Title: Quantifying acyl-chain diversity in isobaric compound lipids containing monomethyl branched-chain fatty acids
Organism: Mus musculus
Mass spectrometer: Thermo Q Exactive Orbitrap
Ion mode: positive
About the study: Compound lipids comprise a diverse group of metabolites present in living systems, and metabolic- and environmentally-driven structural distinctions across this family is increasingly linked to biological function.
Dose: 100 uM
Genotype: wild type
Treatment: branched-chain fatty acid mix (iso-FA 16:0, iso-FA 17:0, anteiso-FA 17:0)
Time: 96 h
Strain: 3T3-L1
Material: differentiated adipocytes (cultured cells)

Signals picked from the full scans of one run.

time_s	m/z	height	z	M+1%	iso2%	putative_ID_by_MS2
1346	709.6160	1.3e7	-	-	-
1347	734.6287	1.3e7	1	52	25	TG 42:3, C45H80O6 [M+NH4]+
1347	710.6272	1.2e7	1	43	-
1348	682.5976	9.8e7	1	46	-	TG 38:1, C41H76O6 [M+NH4]+
1348	687.5523	1.1e7	1	45	12	C41H76O6 [M+Na]+
1355	684.6054	1.3e7	1	25	5
1356	656.5819	7.0e7	1	43	10	TG 36:0, C39H74O6 [M+NH4]+
1356	661.5370	5.8e6	1	43	9
1356	383.3148	4.5e6	1	27	3
1357	722.6285	2.0e7	1	51	29	TG 41:2, C44H80O6 [M+NH4]+
1361	701.5681	4.5e6	-	-	-
1363	549.4874	5.1e6	1	37	-	C35H65O4+
1363	838.7485	4.6e6	1	52	-
1364	748.6442	8.0e6	1	52	-	TG 43:3, C46H82O6 [M+NH4]+
1366	696.6130	4.0e7	1	47	14	TG 39:1, C42H78O6 [M+NH4]+
1368	670.5976	2.3e7	1	46	11	TG 37:0, C40H76O6 [M+NH4]+
1374	741.5995	6.8e6	1	48	13
1375	736.6445	5.0e7	1	52	18
1375	764.6703	7.4e6	1	35	-
1379	710.6289	6.8e7	1	48	13	TG 40:1, C43H80O6 [M+NH4]+
1379	715.5838	7.8e6	1	45	12
1380	767.6151	4.9e6	-	-	-
1381	762.6599	3.4e7	1	56	-	TG 44:3, C47H84O6 [M+NH4]+
1385	788.6752	7.1e6	1	55	-	TG 46:4, C49H86O6 [M+NH4]+
1385	632.6333	6.3e6	1	43	12	Cer 42:1;O2, C42H83NO3 [M+H-H2O]+
1385	650.6440	5.4e6	1	48	11	Cer 42:1;O2, C42H83NO3 [M+H]+
1387	684.6130	3.3e7	1	45	11	TG 38:0, C41H78O6 [M+NH4]+
1390	699.5951	7.2e6	1	45	10
1390	464.3729	4.9e6	-	-	-	C28H50NO4+
1390	492.4041	3.8e6	-	-	-	C30H54NO4+
1392	750.6599	4.6e7	1	54	20	TG 43:2, C46H84O6 [M+NH4]+
1392	755.6150	5.5e6	1	55	15
1393	776.6754	4.6e7	1	52	20	TG 45:3, C48H86O6 [M+NH4]+
1393	781.6306	6.1e6	1	51	13
1394	724.6444	4.6e7	1	48	13	TG 41:1, C44H82O6 [M+NH4]+
1394	729.5994	4.7e6	1	46	14	C44H82NaO6+
1398	698.6288	1.4e7	1	45	12	TG 39:0, C42H80O6 [M+NH4]+
1402	802.6912	6.6e6	1	55	-	TG 47:4, C50H88O6 [M+NH4]+
1402	814.6913	4.3e6	1	62	-
1406	795.6273	1.8e7	1	60	18
